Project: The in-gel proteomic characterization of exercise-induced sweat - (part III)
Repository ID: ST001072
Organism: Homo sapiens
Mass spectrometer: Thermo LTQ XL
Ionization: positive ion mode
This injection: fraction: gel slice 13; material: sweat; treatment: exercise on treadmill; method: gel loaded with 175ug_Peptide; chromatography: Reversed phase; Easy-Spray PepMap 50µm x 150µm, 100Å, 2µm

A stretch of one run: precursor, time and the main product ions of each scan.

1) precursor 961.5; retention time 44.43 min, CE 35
strong (>30%): 702.2 685.3 846.6 617.5 667.4 943.0 572.1 684.5 944.6 657.2 798.4 815.5 589.3
medium (5-30%): 943.8

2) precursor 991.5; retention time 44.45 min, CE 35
strong (>30%): 974.5 973.6 878.6 963.7 972.8
medium (5-30%): 892.4 946.7 877.9 860.5 664.4 963.0 956.4 876.7 551.4

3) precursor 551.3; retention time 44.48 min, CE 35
strong (>30%): 533.1 534.2
medium (5-30%): 523.3 457.0 252.1 515.0 437.1 532.5 438.1 531.0 506.5 516.3 347.2 487.9

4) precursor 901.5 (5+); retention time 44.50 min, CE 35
strong (>30%): 1090.2 883.9 882.4 858.6 884.8 870.3 1138.7 883.2 866.3 1053.3
medium (5-30%): 855.9 787.3 788.1 1033.8

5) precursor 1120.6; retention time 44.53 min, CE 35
strong (>30%): 1102.5 1103.5 1007.7 1092.7
medium (5-30%): 1005.7 1101.5 1006.9 1021.4 1075.9 1090.3 1092.0 1066.7 878.3 982.7

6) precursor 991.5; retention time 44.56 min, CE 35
strong (>30%): 973.6 974.7 878.7 963.8
medium (5-30%): 972.7 963.2 892.4 946.6 877.9 861.6 876.5 805.4 955.9 860.6

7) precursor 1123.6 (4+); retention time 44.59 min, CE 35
strong (>30%): 1105.5 1104.6 1437.5 1106.4 1438.4
medium (5-30%): 1328.0 1276.6 1009.6 978.0 1291.8 1100.7 891.0 1095.9 1094.6

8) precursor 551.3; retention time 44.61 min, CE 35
strong (>30%): 534.2 533.1
medium (5-30%): 523.3 252.1 532.2 515.1 507.2 436.9 516.3 531.1 456.9 506.2 488.2 438.3

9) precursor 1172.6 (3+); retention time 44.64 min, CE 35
strong (>30%): 1154.8 1160.7 1005.4 1349.3 1334.7 1310.4 1431.3 687.5 1074.7 1619.2 960.7 1156.1 1326.8 1075.7

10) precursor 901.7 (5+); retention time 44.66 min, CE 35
strong (>30%): 883.2 870.1 884.2 882.4 786.9 864.7 787.7
medium (5-30%): 1090.3 858.5 844.7 881.0 806.8 857.5 801.1

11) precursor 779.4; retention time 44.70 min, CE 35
strong (>30%): 761.6 762.5 664.4 666.5 751.5 551.3 480.3 760.9
medium (5-30%): 744.2 534.3 734.4 647.4 437.3 665.6

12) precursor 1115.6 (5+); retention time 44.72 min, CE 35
strong (>30%): 1103.3 1099.8 1098.9
medium (5-30%): 964.5 1212.9 1228.7 1229.3 1056.3 1175.5 1285.9 1257.4 1344.0 1094.7 1343.2

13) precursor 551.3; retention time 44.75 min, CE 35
strong (>30%): 534.2 533.1
medium (5-30%): 523.4 252.1 516.3 506.3 438.2 437.2 515.1 363.0 347.2 531.0 456.7 381.3

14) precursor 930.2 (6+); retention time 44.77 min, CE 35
strong (>30%): 960.8 907.0 758.4 1200.9 1205.2 1133.6 998.8 858.6 1138.4 903.4 854.1 911.2 1110.5 882.2

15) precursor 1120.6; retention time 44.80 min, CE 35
strong (>30%): 1102.6 1103.6 1007.5 1092.7
medium (5-30%): 878.5 1021.6 989.4 991.6 1075.6 1006.9 1085.6 973.4 1092.0 890.6

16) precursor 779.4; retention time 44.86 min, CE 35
strong (>30%): 762.4 761.4 664.4 751.4 666.4 551.2
medium (5-30%): 480.2 744.4 734.5 534.2 647.4 437.2 665.8 760.6

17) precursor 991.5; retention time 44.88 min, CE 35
strong (>30%): 878.5 973.5 974.6 963.7
medium (5-30%): 892.4 956.5 860.5 946.6 972.8 877.7 664.4 805.5 764.4 962.9

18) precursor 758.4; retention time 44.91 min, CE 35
strong (>30%): 740.5 741.6 714.6
medium (5-30%): 698.5 739.6 722.4 680.3 480.1 723.5 644.0 694.6 601.3 602.5 549.3

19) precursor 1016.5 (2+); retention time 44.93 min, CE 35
strong (>30%): 984.8
medium (5-30%): 976.2 959.1 812.8 844.8 1201.7 927.1 932.5 1045.5
weak (<5%): 959.8 999.3 998.5 845.8 997.7

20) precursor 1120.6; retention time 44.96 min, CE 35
strong (>30%): 1102.7 1103.8 1007.5 1102.0 1092.5
medium (5-30%): 1006.8 878.5 1021.6 1075.7 989.5 1085.7 906.6 991.6 765.4

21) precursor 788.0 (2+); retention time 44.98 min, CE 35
strong (>30%): 756.2
medium (5-30%): 769.4
weak (<5%): 742.7 747.3 932.5 674.3 770.3 1045.6 779.3 741.8 601.7 751.5 758.4 1046.7

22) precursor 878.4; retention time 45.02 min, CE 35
strong (>30%): 861.5 860.6 850.4 765.4
medium (5-30%): 859.8 843.5 761.4 833.5 779.4 664.5 763.5 551.5 692.6 764.6

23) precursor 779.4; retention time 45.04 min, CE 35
strong (>30%): 762.4 761.5 666.4 664.4 551.3 751.4
medium (5-30%): 480.4 744.4 534.2 647.4 760.8 734.5 437.3 648.4

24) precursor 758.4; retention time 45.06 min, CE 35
strong (>30%): 740.6 741.5 739.8 714.4
medium (5-30%): 698.7 644.0 721.9 584.1 696.3 723.4 480.1 664.6 566.3 737.8

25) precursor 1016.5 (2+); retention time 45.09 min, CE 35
strong (>30%): 984.8
medium (5-30%): 976.0 812.8 927.3 844.6 959.1
weak (<5%): 999.4 1201.7 932.6 959.8 998.3 950.4 997.4 845.5

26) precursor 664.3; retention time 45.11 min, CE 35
strong (>30%): 647.3 646.3 636.3
medium (5-30%): 551.3 645.5 629.4 628.0 619.7 550.1 618.8 644.0 604.7 365.2 569.6

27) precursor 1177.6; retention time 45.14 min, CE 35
strong (>30%): 1159.7 1160.6 1149.5 1064.7 1158.9 878.3
medium (5-30%): 1078.3 991.6 1132.5 860.5 1155.8 1144.7 1142.7 1133.7

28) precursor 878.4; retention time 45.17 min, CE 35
strong (>30%): 861.5 860.7 850.4 765.5 860.0
medium (5-30%): 833.5 843.4 764.9 761.5 779.4 551.3 664.5 763.6 650.5

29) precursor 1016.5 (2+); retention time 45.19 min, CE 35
strong (>30%): 984.6 985.2
medium (5-30%): 927.2 976.0 959.1 844.6 998.1 812.6 1045.5 932.4 959.7 1201.8 987.6 758.6

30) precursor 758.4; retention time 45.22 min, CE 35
strong (>30%): 740.5 741.5
medium (5-30%): 722.3 714.5 739.8 698.4 739.2 723.5 480.4 699.1 644.1 497.4 680.3 566.3

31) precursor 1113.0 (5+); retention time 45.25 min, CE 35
strong (>30%): 1224.9 959.2 1437.8 1201.6 1096.3 1052.9 1171.4 1196.6 932.5 1253.7 951.4 1100.0 1053.6 1225.7

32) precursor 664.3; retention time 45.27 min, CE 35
strong (>30%): 647.4 646.4 636.4
medium (5-30%): 551.4 619.4 629.3 645.6 365.3 347.3 549.9 618.4 550.7 628.3 516.1

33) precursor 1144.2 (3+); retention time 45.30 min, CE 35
strong (>30%): 1129.2 1130.0 1439.0 1124.1 1127.1 1110.7 1123.2 1213.9 1126.1 1127.9 1343.5 959.7 1106.7 1438.3

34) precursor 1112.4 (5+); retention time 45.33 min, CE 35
strong (>30%): 1225.3 959.3 1196.3 1282.0 1171.8 1253.6 1053.5 1437.6
medium (5-30%): 1438.6 1201.8 1343.7 1045.7 932.6 1220.5

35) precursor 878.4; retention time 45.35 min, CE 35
strong (>30%): 861.4 860.5 850.5 765.3
medium (5-30%): 833.5 843.4 761.4 779.5 551.3 664.4 859.6 692.4 763.5 650.5

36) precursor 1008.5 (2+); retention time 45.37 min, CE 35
strong (>30%): 951.3 836.8 1045.6 1201.8 932.6 971.6
medium (5-30%): 758.4 845.6 1084.6 991.5 933.7 1046.8 1314.9 1202.8

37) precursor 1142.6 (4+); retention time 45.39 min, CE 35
strong (>30%): 1437.6 1438.5 1202.0 932.6 1251.0 1129.9 1045.6 837.0 1288.8 951.9 1338.0
medium (5-30%): 1258.8 1429.1 1111.1

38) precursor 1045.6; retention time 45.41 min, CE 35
strong (>30%): 1027.6 1028.7
medium (5-30%): 1001.6 1015.6 758.6 741.5 1009.4 521.3 1010.5 827.4 983.9
weak (<5%): 998.0 504.2 784.6

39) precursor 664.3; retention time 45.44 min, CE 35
strong (>30%): 647.3 646.3 636.4
medium (5-30%): 551.4 619.4 629.5 347.2 365.2 550.6 628.7 252.1 535.3 478.3
weak (<5%): 533.3

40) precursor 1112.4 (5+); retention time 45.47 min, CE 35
strong (>30%): 1225.4 959.4 1053.6 1282.3 1172.1 1196.9 1253.9 1438.6
medium (5-30%): 1343.6 1437.7 1201.8 1344.6 1220.5 1045.7

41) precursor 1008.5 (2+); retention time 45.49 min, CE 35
strong (>30%): 951.4 836.6 1045.6 932.5 1201.7 971.6 837.2
medium (5-30%): 845.5 758.5 990.9 1202.7 1084.8 1046.6 991.7

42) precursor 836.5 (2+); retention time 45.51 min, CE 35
strong (>30%): 1045.6 932.5 627.5 740.6 1201.7 758.4 601.6 714.7
medium (5-30%): 1046.7 827.8 933.6 819.2 1202.7 658.0

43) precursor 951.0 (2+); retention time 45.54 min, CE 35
strong (>30%): 836.6 932.5 1045.8 837.3 1201.7 856.7 933.5
medium (5-30%): 1046.7 758.5 845.5 1202.9 969.7 657.8 1315.9

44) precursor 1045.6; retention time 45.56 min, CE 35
strong (>30%): 1027.5 1028.7
medium (5-30%): 1015.6 1001.5 758.7 1009.5 741.5 997.7 521.2 1010.6 845.5 827.4 931.6 573.3

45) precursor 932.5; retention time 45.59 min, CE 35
strong (>30%): 914.4 915.5 902.6 888.4
medium (5-30%): 758.5 741.4 896.5 897.6 884.7 918.3 521.2 698.4 827.4 853.7

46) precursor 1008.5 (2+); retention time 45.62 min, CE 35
strong (>30%): 836.8 951.3 932.6 1045.6 1201.7 971.5 991.6 758.4 1084.6 845.5 990.4 1314.8
medium (5-30%): 942.4 780.0

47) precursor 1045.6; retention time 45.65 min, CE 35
strong (>30%): 1027.6 1028.6 1001.5
medium (5-30%): 1015.7 758.5 1009.5 997.8 983.7 1010.6 845.6 521.2 634.3 741.6
weak (<5%): 652.4

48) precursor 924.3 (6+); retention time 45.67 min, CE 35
strong (>30%): 780.2 1197.0 968.5 1138.4 900.5 1106.4 964.1 758.4 1132.5 1290.8 1009.5 954.2 896.8 906.9

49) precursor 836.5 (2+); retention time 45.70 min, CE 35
strong (>30%): 932.6 1045.6 627.4 740.6 758.5 1046.7 1201.7 714.7 933.6 827.5
medium (5-30%): 601.5 828.3 1202.7 819.6

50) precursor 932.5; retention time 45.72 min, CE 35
strong (>30%): 914.6 915.6 902.5
medium (5-30%): 888.7 758.4 913.9 741.5 897.7 884.6 896.7 888.1 911.1 698.5 740.6

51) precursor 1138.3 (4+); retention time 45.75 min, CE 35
strong (>30%): 1437.7 1120.7 1119.6 1123.9 1201.6 1429.2 1045.7 958.8 932.5 1259.5 953.1 836.6 1440.0 1343.9

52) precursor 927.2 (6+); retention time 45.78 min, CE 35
strong (>30%): 904.1 900.2 1201.0 903.5 882.1 968.3 1129.3 1138.1 1157.6
medium (5-30%): 758.5 1130.1 762.1 1144.1 908.6

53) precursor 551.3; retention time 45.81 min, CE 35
strong (>30%): 534.3 533.2
medium (5-30%): 523.2 252.0 516.2 506.3 438.2 347.2 437.2 363.2
weak (<5%): 365.2 409.2 249.0 381.2

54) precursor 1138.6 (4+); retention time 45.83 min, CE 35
strong (>30%): 1119.6 1120.8 1437.7
medium (5-30%): 1109.6 1123.8 1093.7 1024.7 1201.8 1428.9 1121.9 953.0 1250.9 1207.2 1075.7

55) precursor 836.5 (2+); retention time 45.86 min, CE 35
strong (>30%): 1045.7 932.6 627.5 740.6 758.5 1046.7 827.8 601.6 933.6 1201.7 819.2 714.5
medium (5-30%): 1202.7 628.5

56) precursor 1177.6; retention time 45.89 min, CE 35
strong (>30%): 1160.5 1159.6 1064.7 1149.8 878.5
medium (5-30%): 1078.6 1102.7 1132.8 1158.9 991.6 973.5 1048.5 860.4 779.4

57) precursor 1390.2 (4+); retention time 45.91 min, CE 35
strong (>30%): 1481.1 1437.6 1343.6 1201.9 1561.2 1561.9 1316.0 1632.7 1594.2 1595.1 951.4 1633.5 1480.3 1045.6

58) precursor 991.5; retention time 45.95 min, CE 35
strong (>30%): 974.6 878.5 973.6 972.8 963.7 963.1
medium (5-30%): 946.6 892.6 877.7 956.5 860.5 664.4 805.6 876.6

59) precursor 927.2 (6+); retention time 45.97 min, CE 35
strong (>30%): 904.0 1201.2 1129.7 1138.4 900.2 758.4 972.7 1144.1 968.5 1196.6 1110.6 1157.6 762.2 858.6

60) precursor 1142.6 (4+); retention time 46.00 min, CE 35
strong (>30%): 1438.1 1201.7 1437.1 1045.6 932.5 951.4
medium (5-30%): 1213.4 836.9 1429.2 1175.7 1251.6 1110.9 845.5 1332.4

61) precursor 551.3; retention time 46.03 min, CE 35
strong (>30%): 534.3 533.5 523.2
medium (5-30%): 252.2 506.3 516.3 438.2 437.2 532.7 347.2 363.2
weak (<5%): 381.3 515.1 505.1

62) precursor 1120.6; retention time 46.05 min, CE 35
strong (>30%): 1103.6 1102.6 1007.6 1092.7
medium (5-30%): 878.4 1075.6 1021.5 1006.8 1085.7 1102.0 1084.5 1076.5 991.6 989.6

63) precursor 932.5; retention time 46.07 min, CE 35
strong (>30%): 914.5 902.5 915.6 888.6
medium (5-30%): 758.5 896.6 897.5 741.6 903.7 884.7 918.6 521.3 911.1 698.5

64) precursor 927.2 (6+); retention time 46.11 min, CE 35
strong (>30%): 1201.2 858.5 903.6 1138.3 972.8 1144.3 904.3 900.0 780.1 1157.7 758.5 1196.6 882.2 968.1

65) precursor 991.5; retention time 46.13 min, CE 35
strong (>30%): 974.6 878.5 973.6 963.6 972.8
medium (5-30%): 946.6 892.5 877.6 962.7 956.6 860.6 805.5 664.6 876.6

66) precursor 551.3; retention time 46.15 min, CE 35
strong (>30%): 534.4 533.5
medium (5-30%): 523.3 252.1 516.2 506.3 438.3 437.2 347.3 532.7 363.2
weak (<5%): 381.1 324.2 515.2

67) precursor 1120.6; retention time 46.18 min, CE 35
strong (>30%): 1102.7 1103.6 1007.6 1092.6
medium (5-30%): 1006.9 878.6 1092.0 991.6 1075.6 989.6 1085.5 1021.5 860.5 1101.8

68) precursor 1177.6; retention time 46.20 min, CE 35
strong (>30%): 1160.6 1159.7 1064.5 878.5 1149.8 1159.1
medium (5-30%): 1078.6 1149.2 991.6 1102.5 973.7 860.5 779.5 761.4

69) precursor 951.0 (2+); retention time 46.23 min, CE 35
strong (>30%): 836.8 932.5 1045.7 933.6 845.8 1201.7
medium (5-30%): 1314.9 856.3 779.9 828.4 836.1 827.6 1046.6 919.0

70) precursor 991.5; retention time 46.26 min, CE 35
strong (>30%): 974.5 973.6 878.5 963.6 972.8
medium (5-30%): 877.7 946.5 892.6 860.5 805.6 962.8 956.6 876.5 551.3

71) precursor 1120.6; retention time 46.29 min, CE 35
strong (>30%): 1102.7 1103.5 1007.6 1092.7
medium (5-30%): 878.4 1021.5 1102.0 991.5 989.5 1006.8 1075.6 1085.6 1092.1 551.2

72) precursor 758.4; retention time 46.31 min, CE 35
strong (>30%): 741.5 740.5 714.5
medium (5-30%): 739.9 698.5 723.4 722.4 566.3 480.3 724.4 696.5 584.3 680.5 497.3

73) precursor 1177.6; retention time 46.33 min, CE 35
strong (>30%): 1159.7 1160.8 1064.6 1149.6 878.4
medium (5-30%): 1102.5 860.3 991.6 1046.6 1132.8 1078.6 1159.1 973.5 1142.6

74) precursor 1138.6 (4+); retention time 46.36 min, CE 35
strong (>30%): 1201.9 1120.8 1438.6 1437.6 1063.8 1045.6 1123.8 1169.9 932.6 1429.6 959.0 1075.9 953.3 1251.1

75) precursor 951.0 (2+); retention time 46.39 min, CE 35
strong (>30%): 836.5 932.6 1045.8 1201.7 856.5 933.6
medium (5-30%): 845.5 758.5 1314.8 827.7 837.4 969.6 658.1 936.0

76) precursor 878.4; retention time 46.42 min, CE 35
strong (>30%): 861.4 860.5 850.4 765.5
medium (5-30%): 859.9 833.5 843.6 779.4 761.5 551.2 692.3 664.4 764.7 763.5

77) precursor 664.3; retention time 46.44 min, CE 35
strong (>30%): 647.5 646.5 636.4
medium (5-30%): 551.3 645.8 619.4 629.4 478.3 628.3 365.3 347.2 252.1 535.5 533.4

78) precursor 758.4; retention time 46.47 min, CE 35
strong (>30%): 741.5 740.6 714.6
medium (5-30%): 698.4 739.9 723.5 722.4 480.3 566.3 567.2 696.4 497.3 680.4 549.3

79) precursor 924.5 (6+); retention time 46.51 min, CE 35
strong (>30%): 1197.1 968.7 780.0 1106.6 780.7 900.6 1009.0 1132.7 1139.0 1153.6 964.4 1138.4 996.8 836.9

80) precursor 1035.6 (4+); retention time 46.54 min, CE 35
strong (>30%): 959.3 1201.6 1438.0 958.6 951.4 932.5 953.4 1332.1 1008.9 1022.7 1265.9 1248.7 758.5 1258.9

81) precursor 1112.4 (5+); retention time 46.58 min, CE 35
strong (>30%): 1224.9 1201.8 1053.5 1196.7 1171.7 1225.7 959.7 1438.5 1437.6 953.5 1343.6 1334.9 958.8 1282.4

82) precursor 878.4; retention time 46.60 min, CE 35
strong (>30%): 861.5 860.5 850.5 765.6
medium (5-30%): 765.0 833.5 859.7 779.4 843.4 761.4 664.4 551.3 692.4 763.5

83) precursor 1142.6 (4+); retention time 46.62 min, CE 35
strong (>30%): 1437.7 1201.7 1438.6 959.1 951.3 932.5 1045.6
medium (5-30%): 836.8 1429.1 953.3 1251.1 1258.7 1213.0 1259.7

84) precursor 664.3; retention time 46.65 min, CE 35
strong (>30%): 647.3 646.2 636.6
medium (5-30%): 551.3 629.3 619.4 365.2 347.1 635.9 252.2 535.4
weak (<5%): 550.5 437.4 618.6

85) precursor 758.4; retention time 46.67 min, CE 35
strong (>30%): 740.7 741.5 714.4
medium (5-30%): 698.4 740.0 723.4 480.3 722.3 497.2 567.4 696.4 566.4 724.4 644.1

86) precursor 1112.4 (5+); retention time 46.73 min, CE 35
strong (>30%): 1225.3 1282.1 959.0 1201.9 1053.3
medium (5-30%): 1196.4 1344.0 1253.2 1171.9 1438.6 1437.6 951.4 1221.1 959.7

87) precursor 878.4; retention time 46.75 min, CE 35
strong (>30%): 860.6 861.5 850.5 765.3
medium (5-30%): 859.8 833.5 843.5 761.4 779.5 692.4 551.5 664.4 763.5 650.4

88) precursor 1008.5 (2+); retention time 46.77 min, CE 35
strong (>30%): 951.2 836.6 1045.7 932.5 1201.8 971.5 951.8 837.3 758.4 1084.6 845.5 991.9
medium (5-30%): 1202.8 1314.9

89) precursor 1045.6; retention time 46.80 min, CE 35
strong (>30%): 1027.6 1028.7 1015.7 1001.6
medium (5-30%): 758.5 741.5 1009.6 521.1 1010.6 997.7 845.7 983.5 827.5
weak (<5%): 931.7

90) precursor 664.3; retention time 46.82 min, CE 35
strong (>30%): 647.4 646.4 636.5
medium (5-30%): 551.2 619.4 629.3 645.7 635.8 478.2 628.3 252.1 347.2 437.1 533.4

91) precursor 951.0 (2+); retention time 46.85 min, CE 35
strong (>30%): 836.6 932.5 1045.6 856.5 1201.7 933.5
medium (5-30%): 845.6 758.4 1314.9 780.0 828.4 1125.6 969.6 1046.5
